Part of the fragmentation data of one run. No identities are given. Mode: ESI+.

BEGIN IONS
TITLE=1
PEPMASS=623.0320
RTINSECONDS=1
623.0316 999
540.0024 850
477.9835 297
558.0141 276
475.9878 167
393.9588 144
455.9796 143
415.9623 123
413.9669 101
331.9406 76
541.0046 75
351.9445 61
353.9418 44
457.9770 42
END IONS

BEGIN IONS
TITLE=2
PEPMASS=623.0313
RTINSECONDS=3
623.0320 999
540.0023 829
477.9832 308
558.0126 244
475.9865 163
393.9597 132
455.9787 123
415.9614 106
413.9660 94
331.9395 80
541.0059 74
351.9458 70
457.9741 42
353.9428 41
END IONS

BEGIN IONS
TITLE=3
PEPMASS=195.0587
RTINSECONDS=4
138.0283 999
195.0584 280
110.0278 247
123.0021 143
83.0110 63
139.0308 53
108.9961 39
END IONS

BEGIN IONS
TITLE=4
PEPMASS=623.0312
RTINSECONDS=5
623.0312 999
540.0016 794
477.9836 296
558.0125 256
475.9868 161
455.9781 138
393.9604 136
415.9619 104
413.9693 86
541.0067 74
331.9373 69
351.9462 49
457.9738 41
END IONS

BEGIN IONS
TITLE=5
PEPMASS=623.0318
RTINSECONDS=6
623.0319 999
540.0027 798
477.9827 313
558.0131 270
475.9866 175
455.9798 134
393.9592 134
415.9620 98
413.9675 97
331.9377 79
541.0016 71
351.9429 50
457.9758 45
END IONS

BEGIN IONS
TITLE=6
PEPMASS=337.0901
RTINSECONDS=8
195.0588 999
138.0281 191
98.9298 185
292.9663 144
196.0613 118
116.9417 89
295.0732 83
134.9611 73
297.0592 73
274.9549 72
256.9435 70
335.0272 70
313.0832 69
182.9643 65
101.9046 62
253.0601 62
153.0087 56
234.9393 54
250.9500 48
335.2036 47
218.9971 46
194.9079 45
END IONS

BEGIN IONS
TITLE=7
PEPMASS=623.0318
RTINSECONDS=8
623.0320 999
540.0017 823
477.9821 285
558.0131 264
475.9848 162
393.9584 161
455.9795 132
415.9613 121
413.9665 98
541.0064 85
331.9389 76
351.9468 51
457.9746 50
289.9236 41
END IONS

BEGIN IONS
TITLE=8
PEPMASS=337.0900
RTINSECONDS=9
195.0591 999
98.9295 170
337.0906 169
116.9425 144
138.0276 143
196.0629 128
274.9559 115
292.9659 104
134.9573 77
101.9054 73
271.0333 64
140.0058 62
216.9346 62
119.9169 61
180.9990 61
272.9950 54
205.0101 53
285.0365 51
241.0392 50
END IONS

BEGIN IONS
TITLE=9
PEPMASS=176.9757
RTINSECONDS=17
98.9295 999
111.0118 589
116.9450 399
107.9318 380
153.0090 207
149.0474 201
134.9569 200
132.9200 175
157.9794 163
115.0121 156
136.0365 151
110.0278 144
148.0392 133
108.0039 114
130.0297 114
91.0081 113
134.0205 113
143.9992 110
139.9638 108
160.0386 103
125.9855 97
147.0345 97
138.0544 96
112.0130 95
110.9825 94
122.0193 92
120.0380 87
131.0334 87
END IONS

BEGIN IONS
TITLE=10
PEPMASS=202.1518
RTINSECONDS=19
98.9297 999
116.9438 457
134.9575 292
102.0476 109
152.9720 74
71.9001 54
202.1540 47
102.9224 34
118.9779 34
END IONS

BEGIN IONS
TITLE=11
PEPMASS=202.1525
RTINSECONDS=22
98.9297 999
116.9437 583
134.9573 216
152.9709 77
102.0457 52
102.9246 35
99.9333 34
71.8996 33
195.0560 32
138.0261 32
END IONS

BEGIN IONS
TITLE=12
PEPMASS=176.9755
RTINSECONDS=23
98.9293 999
111.0120 734
108.0017 505
149.0455 503
107.9322 457
116.9443 424
139.9639 390
133.0118 351
157.9777 300
110.0273 287
71.9005 283
148.0404 262
118.0235 240
147.0320 233
103.0094 219
150.9329 210
160.0435 210
132.0424 196
124.9933 194
132.9198 193
115.9834 189
134.9556 176
105.9133 162
135.9988 162
101.9737 160
138.0303 159
65.9111 151
104.9998 147
END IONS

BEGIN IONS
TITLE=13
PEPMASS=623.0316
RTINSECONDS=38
623.0313 999
540.0029 829
477.9825 316
558.0143 283
393.9590 159
475.9864 158
455.9792 137
413.9678 117
415.9614 99
541.0058 83
331.9372 73
351.9477 63
457.9742 47
289.9246 46
353.9426 41
END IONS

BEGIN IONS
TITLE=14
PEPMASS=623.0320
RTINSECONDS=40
623.0319 999
540.0021 868
477.9827 297
558.0134 256
475.9851 175
393.9588 155
455.9783 120
415.9626 115
541.0059 109
413.9658 97
331.9388 69
351.9446 50
457.9784 49
353.9400 41
END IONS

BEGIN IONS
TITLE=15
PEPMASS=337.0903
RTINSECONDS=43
195.0580 999
337.0868 140
98.9315 126
297.0587 125
138.0283 113
253.0592 100
101.9039 90
274.9591 87
292.9667 84
256.9419 79
190.9931 78
257.0411 76
252.9453 69
198.9426 65
313.0839 64
196.0599 61
116.9426 54
271.0711 54
189.0250 53
188.9745 52
162.9794 51
218.9497 51
END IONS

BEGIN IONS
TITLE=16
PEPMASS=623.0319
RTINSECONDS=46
623.0313 999
540.0020 809
477.9828 340
558.0142 235
475.9865 168
455.9787 137
393.9589 125
413.9673 110
415.9609 106
331.9361 84
541.0051 80
351.9455 65
457.9772 50
289.9242 49
353.9415 45
559.0167 40
END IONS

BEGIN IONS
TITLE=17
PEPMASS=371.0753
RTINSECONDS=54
195.0586 999
196.0603 164
116.9438 142
98.9297 135
138.0276 108
190.9918 63
312.9471 58
124.9474 56
130.9639 55
134.9563 53
END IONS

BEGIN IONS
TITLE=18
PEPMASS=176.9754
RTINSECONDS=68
98.9298 999
111.0119 978
107.9989 453
149.0463 447
116.9456 349
133.0151 321
148.0383 280
134.9582 266
139.9638 261
153.0075 259
150.9326 248
134.0208 233
103.0095 217
80.9818 195
120.0394 193
130.0254 191
125.9470 177
94.9667 163
107.9315 162
136.0396 158
105.0276 151
131.0280 151
118.0249 144
121.0336 132
157.9761 129
71.9007 127
96.0003 125
134.0567 122
END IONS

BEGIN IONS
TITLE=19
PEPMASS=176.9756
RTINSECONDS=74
98.9296 999
111.0118 670
107.9317 661
149.0446 566
148.0385 530
133.0157 497
116.9443 474
157.9803 324
108.0136 318
134.9577 311
139.9628 311
108.0017 309
145.0373 305
162.0609 277
143.9600 251
137.0185 249
160.0434 238
105.0238 227
122.0202 223
121.0335 197
150.9312 197
125.9443 186
132.9216 186
118.0231 184
146.0249 184
134.0212 182
147.0308 182
153.0066 180
END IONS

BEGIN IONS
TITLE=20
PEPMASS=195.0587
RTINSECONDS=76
138.0284 999
195.0586 285
110.0279 233
123.0018 136
83.0111 60
139.0309 54
108.9965 37
END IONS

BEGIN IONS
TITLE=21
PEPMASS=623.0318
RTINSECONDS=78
623.0319 999
540.0024 880
558.0134 335
477.9828 326
475.9876 186
393.9594 150
455.9792 131
415.9620 108
541.0047 92
413.9665 91
331.9370 83
457.9775 49
353.9413 47
351.9440 43
289.9251 43
END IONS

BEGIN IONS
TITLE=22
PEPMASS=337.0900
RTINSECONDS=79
195.0588 999
98.9281 203
292.9671 193
196.0586 168
101.9047 104
116.9437 96
337.0859 89
95.9964 87
138.0296 84
256.9378 76
176.9615 55
332.0398 55
160.9664 53
174.9608 52
END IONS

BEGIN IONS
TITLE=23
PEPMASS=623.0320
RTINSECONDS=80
623.0315 999
540.0026 866
477.9825 315
558.0139 305
475.9870 154
393.9587 133
455.9818 121
415.9623 101
413.9670 100
541.0070 74
331.9376 68
351.9448 60
289.9231 56
353.9413 48
457.9763 46
END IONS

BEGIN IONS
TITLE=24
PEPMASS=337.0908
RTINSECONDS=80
195.0577 999
98.9292 139
292.9709 139
138.0283 117
234.9326 92
101.9061 90
196.0610 76
297.0626 74
274.9493 64
116.9440 63
215.0000 56
162.9895 55
271.0291 52
130.9598 48
144.9789 48
256.9485 48
END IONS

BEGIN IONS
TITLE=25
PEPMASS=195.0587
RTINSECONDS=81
138.0283 999
195.0591 280
110.0280 248
123.0020 138
83.0109 65
139.0316 56
108.9957 40
END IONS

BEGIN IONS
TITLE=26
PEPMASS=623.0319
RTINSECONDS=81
623.0316 999
540.0023 833
477.9817 323
558.0136 270
475.9870 158
393.9591 145
455.9807 119
415.9637 107
413.9667 103
331.9386 79
541.0056 76
351.9471 51
457.9759 48
END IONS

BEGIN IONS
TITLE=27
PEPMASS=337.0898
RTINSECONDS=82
195.0589 999
292.9661 179
98.9311 126
196.0635 100
337.0873 100
274.9520 73
116.9497 64
271.0719 63
134.9571 58
257.0319 58
119.9222 48
END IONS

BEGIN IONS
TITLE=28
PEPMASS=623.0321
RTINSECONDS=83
623.0315 999
540.0030 859
477.9817 308
558.0147 286
475.9871 170
455.9790 152
393.9609 133
415.9626 119
413.9666 105
541.0060 94
331.9375 92
351.9469 52
353.9396 50
289.9246 49
END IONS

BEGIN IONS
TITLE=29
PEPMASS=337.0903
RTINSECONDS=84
195.0584 999
98.9285 234
116.9437 195
101.9038 177
134.9601 126
274.9531 95
292.9664 92
138.0265 77
314.0791 77
130.9965 76
313.0888 76
196.0651 66
234.9343 63
156.9837 63
337.0911 59
180.9976 58
194.0493 58
150.9849 53
257.0425 53
315.0807 53
END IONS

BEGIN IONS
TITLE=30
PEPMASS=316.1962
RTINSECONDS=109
149.0233 999
216.0973 719
159.0317 343
104.9893 342
98.9296 272
195.0564 255
176.0597 159
316.1919 147
292.9659 138
114.9981 120
150.0279 98
274.9605 82
217.1020 76
85.0156 65
216.0309 56
252.9549 53
235.0230 49
116.9448 48
153.0159 47
END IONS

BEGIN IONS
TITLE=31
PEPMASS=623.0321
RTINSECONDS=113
623.0311 999
540.0024 886
477.9832 306
558.0121 243
393.9583 177
455.9800 136
475.9878 135
415.9624 96
413.9672 94
541.0069 86
351.9464 66
331.9380 65
457.9745 46
END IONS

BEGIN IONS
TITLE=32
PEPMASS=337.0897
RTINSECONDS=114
195.0587 999
337.0868 148
292.9701 148
98.9313 129
138.0265 126
101.9058 108
332.0360 97
116.9452 90
295.0755 82
196.0646 80
152.9742 78
274.9525 69
134.9605 62
271.0360 62
234.9388 60
180.9950 57
186.9991 51
95.9975 50
176.9051 50
190.9929 50
237.0132 50
235.0446 50
END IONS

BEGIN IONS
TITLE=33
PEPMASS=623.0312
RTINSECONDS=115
623.0320 999
540.0024 825
477.9834 306
558.0130 247
475.9870 173
393.9601 151
455.9791 123
415.9626 98
413.9650 95
331.9385 84
541.0062 80
351.9461 58
289.9222 43
457.9754 42
END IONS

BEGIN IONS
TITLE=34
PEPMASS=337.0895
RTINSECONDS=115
195.0583 999
98.9293 279
337.0911 165
274.9547 143
138.0283 122
292.9692 110
196.0584 91
101.9044 90
313.0849 84
297.0667 78
134.9580 71
271.0718 70
137.9281 68
116.9451 65
295.0725 61
335.0217 61
154.9642 55
239.0205 55
194.9151 52
162.9848 51
188.0298 49
314.0224 49
END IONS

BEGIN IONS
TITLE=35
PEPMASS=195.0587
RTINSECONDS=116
138.0284 999
195.0586 285
110.0280 247
123.0020 138
83.0111 65
139.0308 60
108.9961 37
END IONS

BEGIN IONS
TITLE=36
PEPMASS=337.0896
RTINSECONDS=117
195.0581 999
98.9305 190
337.0875 130
116.9435 121
196.0607 118
138.0268 91
274.9524 78
332.0339 62
295.0338 57
164.9546 56
297.0614 55
233.0035 53
316.9438 52
292.9719 51
152.0749 48
172.9814 47
END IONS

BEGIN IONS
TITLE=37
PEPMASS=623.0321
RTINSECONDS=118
623.0322 999
540.0031 846
477.9835 291
558.0134 274
475.9869 181
393.9604 150
455.9780 132
415.9632 130
413.9665 99
331.9380 78
541.0043 76
457.9758 44
351.9453 43
289.9244 40
END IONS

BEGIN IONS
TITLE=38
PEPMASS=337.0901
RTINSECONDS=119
195.0588 999
138.0291 260
337.0854 138
98.9281 117
134.9572 90
101.9055 89
313.0836 85
196.0642 82
180.9951 79
292.9641 79
110.0222 71
252.9456 68
116.9415 62
193.0443 60
198.9570 57
274.9580 57
172.9886 52
212.1401 52
END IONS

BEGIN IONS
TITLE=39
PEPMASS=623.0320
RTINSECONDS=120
623.0317 999
540.0021 842
477.9823 308
558.0133 288
475.9873 190
393.9594 165
455.9820 126
413.9662 99
415.9612 95
331.9385 81
541.0053 70
351.9456 63
END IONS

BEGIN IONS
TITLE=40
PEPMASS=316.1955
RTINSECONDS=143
102.0464 999
123.0761 362
149.0228 229
316.1969 220
104.9891 138
98.9288 112
81.0207 104
128.0672 103
84.0312 97
114.9977 97
103.0508 88
124.0789 61
246.0757 45
195.0551 41
79.0035 39
116.9415 39
95.0396 38
257.0448 35
210.0534 33
END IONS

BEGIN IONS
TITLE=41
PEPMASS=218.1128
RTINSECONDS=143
98.9298 999
134.9575 345
116.9448 255
150.9324 253
109.0591 229
132.9201 206
142.9184 104
90.8991 89
152.9735 84
71.8998 70
195.0592 70
119.0430 58
145.0487 57
161.0496 55
133.9217 52
138.0287 47
155.0690 47
190.0575 47
157.0132 47
91.0096 46
132.0421 45
81.0211 45
136.0361 42
160.0420 42
79.0045 38
178.9691 37
95.9965 37
105.0262 37
END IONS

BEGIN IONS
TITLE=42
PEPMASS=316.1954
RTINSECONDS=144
102.0461 999
123.0762 305
149.0242 245
104.9894 187
316.1951 149
84.0320 128
81.0196 124
114.9963 124
195.0586 122
128.0666 104
257.0413 98
292.9655 81
116.9433 60
103.0500 57
98.9311 51
119.0465 44
95.0388 42
95.9958 33
124.0780 33
275.0516 32
150.0302 31
104.0572 31
END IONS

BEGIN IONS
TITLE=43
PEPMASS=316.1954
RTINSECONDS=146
102.0466 999
149.0233 809
123.0760 452
104.9885 377
316.1947 327
114.9984 247
195.0599 222
98.9294 172
292.9675 169
274.9534 140
81.0210 126
84.0324 121
128.0692 120
150.0276 117
257.0389 112
116.9438 109
256.9427 91
134.9595 62
103.0494 61
232.9359 61
229.9886 60
231.0330 60
160.9776 55
101.9054 53
233.0424 52
END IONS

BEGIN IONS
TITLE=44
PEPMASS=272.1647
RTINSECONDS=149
195.0588 999
138.0283 599
196.0601 131
81.0196 108
132.9192 73
98.9285 73
139.0319 53
123.0760 52
110.0267 43
160.9790 39
95.9981 37
166.0110 35
190.9921 32
190.9238 31
115.0029 30
END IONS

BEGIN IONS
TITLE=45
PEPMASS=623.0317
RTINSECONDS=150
623.0323 999
540.0027 839
477.9828 334
558.0149 309
475.9875 168
455.9790 153
393.9601 146
413.9673 105
415.9629 92
331.9378 88
541.0032 73
351.9448 71
457.9736 54
END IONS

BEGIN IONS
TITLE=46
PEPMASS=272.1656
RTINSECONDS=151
195.0583 999
138.0283 407
98.9297 105
196.0582 81
272.1633 52
139.0304 32
116.9425 31
172.9799 31
191.9418 30
END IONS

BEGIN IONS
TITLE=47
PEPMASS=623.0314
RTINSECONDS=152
623.0318 999
540.0021 873
477.9828 370
558.0138 314
475.9872 164
393.9591 146
455.9796 145
415.9625 116
413.9662 108
541.0056 88
331.9380 87
351.9464 52
457.9761 48
289.9224 45
290.9095 45
END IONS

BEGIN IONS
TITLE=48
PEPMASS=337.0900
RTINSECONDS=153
195.0588 999
138.0270 267
337.0882 195
101.9028 173
292.9654 167
98.9308 133
116.9453 128
172.9781 96
332.0346 95
166.0234 75
274.9535 69
190.9939 68
202.0095 68
207.9846 67
154.9697 61
250.9553 56
134.9608 55
131.0461 54
211.0641 53
297.0098 53
END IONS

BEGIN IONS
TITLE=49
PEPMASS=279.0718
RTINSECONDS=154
124.0465 999
108.0006 625
204.0157 534
155.9766 477
186.0027 248
213.0867 193
92.0021 188
279.0714 116
125.0495 83
122.0303 82
95.0138 50
109.0034 49
205.0186 44
156.9792 38
123.0374 37
125.0313 37
214.0892 34
98.9296 32
END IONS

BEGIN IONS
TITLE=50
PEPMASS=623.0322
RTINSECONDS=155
623.0323 999
540.0020 862
477.9836 307
558.0132 279
475.9860 175
455.9803 156
393.9605 121
413.9664 118
415.9636 107
541.0027 86
331.9358 82
351.9454 65
457.9740 50
353.9431 49
291.9219 45
289.9235 44
END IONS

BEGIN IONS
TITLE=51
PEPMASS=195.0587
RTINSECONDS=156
138.0284 999
195.0586 294
110.0280 222
123.0020 127
139.0316 50
83.0107 47
108.9961 39
END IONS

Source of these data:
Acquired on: impact HD
Sample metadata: run type: blank
Project: Paenibacillus and Pseudomonas | coffee culture | MS POS
